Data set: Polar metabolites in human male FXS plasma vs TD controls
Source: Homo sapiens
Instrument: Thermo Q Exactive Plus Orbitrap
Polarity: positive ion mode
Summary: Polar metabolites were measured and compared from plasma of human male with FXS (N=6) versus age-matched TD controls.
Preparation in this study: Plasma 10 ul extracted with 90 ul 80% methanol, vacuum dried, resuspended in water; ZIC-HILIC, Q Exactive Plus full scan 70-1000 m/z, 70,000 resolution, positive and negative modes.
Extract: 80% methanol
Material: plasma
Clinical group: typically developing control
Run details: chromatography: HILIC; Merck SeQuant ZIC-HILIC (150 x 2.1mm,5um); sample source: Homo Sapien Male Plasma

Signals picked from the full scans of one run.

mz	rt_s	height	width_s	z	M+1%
144.138	397	9.9e4	49	-	-
151.097	397	9.9e4	37	-	-
116.079	399	2.9e5	14	-	-
132.149	399	1.8e5	88	-	-
315.017	399	1.5e5	21	-	-
189.160	399	1.3e5	51	-	-
158.117	399	1.2e5	33	-	-
182.092	399	1.2e5	71	-	-
158.040	399	1.1e5	17	-	-
215.139	399	9.4e4	40	-	-
245.149	399	6.5e4	10	-	-
180.102	400	3.9e5	20	-	-
160.034	400	3.8e5	17	-	-
194.048	400	3.4e5	14	-	-
116.060	400	3.1e5	7	-	-
176.128	400	2.3e5	14	-	-
191.102	400	2.1e5	16	-	-
123.092	400	2.0e5	150	-	-
167.118	400	1.3e5	74	-	-
185.128	400	1.2e5	57	-	-
208.108	400	1.1e5	31	-	-
251.096	400	1.0e5	33	-	-
139.106	402	3.3e5	69	-	-
120.084	402	1.9e5	13	-	-
98.060	402	1.6e5	29	-	-
162.091	402	1.2e5	10	-	-
156.102	402	1.1e5	26	-	-
168.065	402	1.1e5	21	-	-
310.107	402	8.7e4	9	-	-
202.155	402	8.6e4	43	-	-
223.107	402	8.3e4	31	-	-
74.079	403	5.1e5	14	-	-
91.055	403	4.6e5	9	-	-
198.112	403	2.2e5	20	-	-
283.132	403	1.9e5	17	-	-
327.158	403	1.9e5	11	-	-
71.062	403	1.4e5	19	-	-
142.086	403	1.2e5	37	-	-
83.050	403	9.8e4	16	-	-
150.077	405	3.1e5	31	-	-
153.066	405	2.7e5	29	-	-
232.040	405	1.8e5	39	-	-
381.179	405	1.6e5	9	-	-
126.091	405	1.6e5	20	-	-
228.232	405	1.4e5	36	-	-
146.092	405	1.2e5	11	-	-
206.121	405	1.2e5	16	-	-
154.053	405	1.1e5	50	-	-
156.149	405	9.9e4	69	-	-
236.139	405	7.9e4	23	-	-
209.128	405	7.3e4	14	-	-
257.258	405	6.6e4	13	-	-
226.045	406	3.8e5	19	-	-
80.050	406	2.8e5	17	-	-
190.097	406	1.6e5	59	-	-
252.048	406	1.4e5	51	-	-
247.106	406	1.4e5	50	-	-
216.123	406	1.4e5	20	-	-
248.069	406	1.3e5	10	-	-
239.160	406	1.2e5	46	-	-
178.097	406	1.1e5	20	-	-
252.191	406	8.8e4	59	-	-
178.086	406	7.5e4	26	-	-
106.053	406	6.9e4	11	-	-
219.134	407	2.5e5	19	-	-
118.065	407	2.4e5	19	-	-
105.122	407	1.5e5	81	-	-
276.144	407	7.5e4	14	-	-
96.069	409	4.7e5	17	-	-
95.049	409	2.7e5	14	-	-
214.082	409	2.3e5	16	-	-
288.134	409	2.1e5	13	-	-
171.075	409	2.1e5	13	-	-
174.127	409	1.7e5	16	-	-
158.092	409	1.5e5	17	-	-
214.056	409	1.3e5	17	-	-
112.039	409	8.9e4	13	-	-
210.112	409	6.9e4	11	-	-
170.085	410	4.4e5	17	-	-
172.096	410	3.2e5	19	-	-
116.053	410	1.5e5	16	-	-
124.047	410	1.4e5	11	-	-
193.133	410	1.1e5	11	-	-
144.138	410	1.0e5	19	-	-
170.117	410	8.2e4	10	-	-
255.134	410	6.7e4	6	-	-
210.133	410	6.4e4	13	-	-
208.096	410	6.2e4	9	-	-
225.131	412	3.2e5	197	-	-
180.113	412	2.7e5	20	-	-
167.154	412	2.4e5	133	-	-
172.133	412	2.4e5	20	-	-
288.155	412	2.0e5	9	-	-
290.159	412	1.9e5	17	-	-
302.159	412	1.7e5	17	-	-
252.134	412	1.6e5	16	-	-
268.186	412	1.4e5	37	-	-
246.112	412	1.3e5	17	-	-
264.191	412	1.3e5	53	-	-
196.108	412	1.1e5	13	-	-
222.123	412	1.1e5	51	-	-
164.092	412	1.0e5	16	-	-
137.107	412	9.5e4	10	-	-
159.076	412	9.1e4	14	-	-
146.129	412	8.7e4	13	-	-
163.098	412	8.4e4	16	-	-
142.050	412	7.3e4	11	-	-
234.123	413	4.8e5	17	1	20
114.103	413	4.6e5	83	-	-
179.154	413	3.1e5	20	-	-
192.113	413	3.0e5	20	-	-
216.113	413	2.9e5	21	-	-
148.087	413	2.0e5	20	-	-
89.108	413	2.0e5	111	-	-
263.123	413	2.0e5	23	-	-
191.186	413	1.9e5	39	-	-
204.113	413	1.7e5	20	-	-
119.118	413	1.5e5	71	-	-
187.144	413	1.4e5	63	-	-
218.128	413	1.2e5	13	-	-
228.134	413	9.5e4	11	-	-
160.181	413	9.1e4	37	-	-
135.092	413	8.8e4	11	-	-
282.202	413	7.0e4	10	-	-
195.088	413	6.7e4	14	-	-
115.050	413	5.6e4	13	-	-
96.081	415	3.2e5	158	-	-
99.092	415	2.7e5	182	-	-
222.112	415	1.6e5	27	-	-
232.108	415	1.2e5	16	-	-
208.133	415	1.2e5	67	-	-
271.077	415	1.1e5	9	-	-
138.091	415	1.0e5	19	-	-
160.108	415	8.3e4	9	-	-
126.128	415	5.7e4	10	-	-
139.018	416	5.2e5	93	-	-
279.101	416	1.4e5	16	-	-
132.065	416	9.6e4	64	-	-
169.061	416	8.7e4	9	-	-
213.159	416	8.0e4	7	-	-
215.102	416	7.1e4	7	-	-
248.169	416	6.9e4	10	-	-
146.165	417	3.2e5	98	-	-
184.144	417	1.1e5	36	-	-
137.082	419	8.9e4	13	-	-
219.097	420	2.6e5	16	-	-
128.953	420	2.0e5	10	-	-
97.992	422	3.9e5	58	-	-
164.067	422	2.7e5	28	-	-
149.128	422	1.7e5	19	-	-
152.082	422	1.5e5	26	-	-
118.134	422	1.3e5	70	-	-
162.177	423	5.1e5	10	-	-
162.081	423	2.6e5	14	-	-
152.070	423	1.8e5	38	-	-
130.123	425	3.8e5	10	-	-
85.029	425	3.5e5	7	-	-
200.068	425	3.2e5	11	-	-
156.113	425	1.8e5	28	-	-
161.114	425	1.6e5	16	-	-
168.149	425	1.5e5	20	-	-
125.038	425	1.4e5	28	-	-
178.133	426	2.3e5	57	-	-
151.097	426	1.1e5	36	-	-
140.070	426	1.1e5	34	-	-
124.040	426	9.7e4	83	-	-
210.196	427	2.6e5	87	-	-
279.191	427	1.9e5	14	-	-
323.217	427	1.6e5	13	-	-
142.105	427	1.5e5	14	-	-
154.086	427	1.4e5	17	-	-
279.159	427	1.2e5	50	-	-
332.145	429	2.9e5	10	-	-
400.059	429	2.0e5	10	-	-
316.190	429	1.6e5	26	-	-
289.035	429	1.2e5	11	-	-
173.092	430	4.9e5	26	-	-
184.181	430	2.3e5	38	-	-
87.044	430	2.1e5	14	-	-
159.149	430	1.8e5	58	-	-
125.082	430	1.7e5	13	-	-
112.095	430	1.1e5	40	-	-
248.233	430	1.0e5	14	-	-
381.027	430	9.2e4	10	-	-
112.076	432	1.7e5	18	-	-
194.092	432	1.6e5	60	-	-
122.071	432	1.1e5	44	-	-
169.035	433	3.7e5	10	-	-
147.022	433	2.4e5	13	-	-
149.026	433	1.5e5	6	-	-
120.081	433	1.1e5	29	-	-
166.053	435	4.5e5	14	-	-
130.106	435	1.2e5	11	-	-
210.133	435	9.2e4	14	-	-
126.091	435	9.0e4	30	-	-
163.144	435	6.4e4	10	-	-
116.126	435	5.1e4	13	-	-
212.212	436	1.6e5	98	-	-
244.129	436	1.5e5	16	-	-
247.128	436	1.4e5	10	-	-
277.061	436	1.2e5	11	-	-
208.133	436	9.2e4	36	-	-
118.065	436	8.6e4	34	-	-
365.206	436	8.4e4	24	-	-
141.051	436	7.4e4	16	-	-
114.128	436	7.1e4	26	-	-
213.159	436	7.1e4	24	-	-
117.066	436	6.0e4	29	-	-
208.144	437	2.3e5	50	-	-
156.102	437	2.0e5	14	-	-
428.275	437	1.9e5	14	-	-
118.081	437	1.5e5	4	-	-
178.107	437	1.4e5	14	-	-
301.001	437	1.3e5	11	-	-
124.897	437	9.3e4	11	-	-
217.118	437	6.8e4	11	-	-
119.060	437	6.2e4	9	-	-
339.373	437	5.7e4	9	-	-
152.118	439	5.1e5	97	-	-
297.005	439	4.1e5	13	-	-
301.139	439	1.5e5	10	-	-
118.090	439	1.4e5	9	-	-
192.138	439	8.2e4	26	-	-
339.264	439	7.3e4	6	-	-
128.143	439	5.6e4	20	-	-
332.982	440	2.7e5	14	-	-
299.002	440	2.4e5	13	-	-
284.196	440	2.3e5	24	-	-
161.165	440	2.3e5	38	-	-
165.113	440	1.3e5	50	-	-
318.987	440	1.1e5	13	-	-
146.129	440	9.0e4	10	-	-
196.060	440	8.2e4	6	-	-
108.045	440	7.6e4	10	-	-
320.984	440	7.1e4	9	-	-
163.098	440	6.5e4	10	-	-
259.092	442	4.9e5	10	1	11
118.082	442	1.3e5	17	-	-
114.078	442	8.0e4	21	-	-
179.081	442	7.3e4	7	-	-
89.071	442	6.9e4	24	-	-
185.056	443	2.5e5	9	-	-
334.979	443	2.2e5	14	-	-
198.080	443	1.9e5	29	-	-
127.050	443	1.6e5	17	-	-
203.102	443	1.6e5	19	-	-
277.199	443	1.5e5	34	-	-
336.977	443	1.3e5	11	-	-
257.061	443	1.0e5	17	-	-
257.074	443	9.4e4	9	-	-
144.138	443	8.8e4	31	-	-
142.050	443	8.6e4	31	-	-
140.070	443	7.8e4	7	-	-
161.096	443	6.9e4	26	-	-
178.097	443	6.3e4	13	-	-
228.232	444	1.7e5	130	-	-
215.094	444	1.3e5	23	-	-
138.055	444	1.1e5	33	-	-
171.076	444	8.8e4	30	-	-
313.175	444	8.7e4	21	-	-
300.165	444	7.3e4	7	-	-
250.987	444	6.0e4	11	-	-
168.076	446	3.0e5	14	-	-
160.060	446	2.3e5	14	-	-
236.089	446	1.0e5	13	-	-
116.090	446	7.6e4	20	-	-
210.112	446	7.5e4	27	-	-
760.582	446	7.3e4	13	-	-
262.128	447	3.2e5	13	-	-
217.081	447	2.8e5	14	-	-
212.084	447	2.8e5	14	-	-
189.087	447	1.5e5	17	-	-
212.080	447	1.0e5	16	-	-
182.033	447	7.8e4	20	-	-
227.102	447	7.4e4	26	-	-
393.050	449	8.3e4	6	-	-
184.073	449	7.4e4	10	-	-
212.111	449	7.1e4	11	-	-
122.077	449	6.1e4	11	-	-
156.984	450	3.3e5	17	-	-
338.050	450	2.8e5	9	-	-
715.063	450	2.4e5	7	-	-
713.066	450	2.2e5	9	-	-
446.053	450	1.9e5	9	-	-
711.069	450	1.9e5	9	-	-
137.059	450	1.8e5	37	-	-
444.056	450	1.6e5	9	-	-
501.054	450	1.5e5	9	-	-
499.056	450	1.4e5	7	-	-
129.055	450	1.4e5	11	-	-
497.059	450	1.4e5	6	-	-
164.092	450	1.4e5	23	-	-
193.133	450	1.3e5	39	-	-
448.050	450	1.2e5	9	-	-
336.053	450	1.2e5	7	-	-
709.072	450	1.1e5	7	-	-
717.060	450	1.0e5	7	-	-
188.092	450	9.0e4	19	-	-
383.217	450	8.2e4	23	-	-
200.007	450	7.0e4	19	-	-
83.050	450	6.8e4	7	-	-
195.076	450	5.7e4	10	-	-
91.055	452	2.7e5	29	-	-
198.010	452	2.2e5	19	-	-
340.047	452	2.1e5	7	-	-
180.087	452	2.1e5	58	-	-
213.094	452	2.0e5	19	-	-
183.086	452	1.3e5	6	-	-
158.981	452	1.2e5	17	-	-
179.040	452	1.2e5	7	-	-
177.043	452	1.1e5	7	-	-
165.076	452	1.1e5	6	-	-
215.102	452	8.7e4	30	-	-
285.047	452	8.7e4	7	-	-
204.142	452	8.0e4	14	-	-
287.060	452	7.2e4	6	-	-
304.086	452	7.0e4	7	-	-
241.129	453	5.1e5	13	-	-
137.046	453	2.7e5	29	-	-
164.128	453	7.7e4	33	-	-
119.060	453	6.6e4	10	-	-
183.076	453	5.3e4	14	-	-
188.103	454	4.8e5	14	-	-
239.139	454	4.7e5	34	-	-
282.118	454	4.2e5	13	-	-
114.055	454	2.7e5	40	-	-
212.085	454	2.5e5	16	-	-
234.097	454	2.0e5	10	-	-
80.948	454	1.8e5	16	-	-
204.123	454	1.7e5	14	-	-
274.091	454	1.6e5	14	-	-
147.076	454	1.4e5	19	-	-
270.148	454	6.8e4	14	-	-
154.050	454	6.1e4	7	-	-
157.061	454	5.9e4	23	-	-
101.108	456	2.7e5	54	-	-
248.113	456	2.1e5	11	-	-
167.081	456	1.8e5	73	-	-
348.070	456	1.3e5	13	-	-
241.154	456	1.3e5	40	-	-
479.191	456	1.1e5	16	-	-
152.057	456	1.1e5	27	-	-
208.108	456	9.1e4	26	-	-
216.086	456	8.9e4	16	-	-
72.045	456	7.9e4	34	-	-
141.006	456	7.8e4	19	-	-
82.945	456	7.7e4	10	-	-
174.087	457	3.0e5	13	-	-
284.196	457	1.9e5	10	-	-
205.118	457	1.7e5	14	-	-
220.133	457	8.9e4	23	-	-
228.134	457	7.3e4	13	-	-
169.072	457	6.4e4	13	-	-
239.248	457	6.4e4	10	-	-
259.190	457	6.1e4	16	-	-
187.108	459	2.1e5	46	-	-
222.112	459	1.3e5	30	-	-
197.092	459	9.7e4	26	-	-
150.077	460	2.9e5	40	-	-
153.102	460	2.5e5	95	-	-
316.189	460	1.5e5	23	-	-
118.082	460	1.4e5	24	-	-
416.373	460	1.4e5	30	-	-
247.140	460	1.3e5	11	-	-
279.093	460	1.2e5	41	-	-
520.508	460	1.1e5	34	-	-
121.076	460	1.1e5	36	-	-
186.076	460	6.5e4	23	-	-
381.079	460	6.1e4	7	-	-
176.118	462	3.7e5	46	-	-
139.086	462	3.2e5	57	-	-
165.102	462	2.7e5	120	-	-
155.081	462	2.3e5	53	-	-
183.113	462	2.3e5	48	-	-
166.134	462	2.2e5	48	-	-
182.129	462	1.8e5	68	-	-
310.114	462	1.3e5	30	-	-
159.076	462	1.3e5	40	-	-
296.020	462	1.1e5	9	-	-
182.165	462	1.0e5	39	-	-
204.179	462	9.8e4	23	-	-
130.097	462	9.8e4	20	-	-
173.128	462	9.1e4	37	-	-
163.098	462	5.9e4	7	-	-
217.118	462	5.4e4	7	-	-
133.097	463	2.2e5	156	-	-
163.086	463	1.3e5	57	-	-
204.086	463	1.2e5	37	-	-
153.121	463	9.0e4	17	-	-
186.160	463	8.4e4	37	-	-
158.165	463	7.1e4	9	-	-
198.112	463	6.5e4	13	-	-
198.043	464	1.5e5	11	-	-
227.063	464	1.5e5	9	-	-
118.091	464	1.3e5	27	-	-
286.139	464	1.2e5	14	-	-
128.118	466	4.6e5	24	-	-
385.003	466	1.8e5	24	-	-
222.116	466	1.1e5	40	-	-
185.128	466	1.1e5	33	-	-
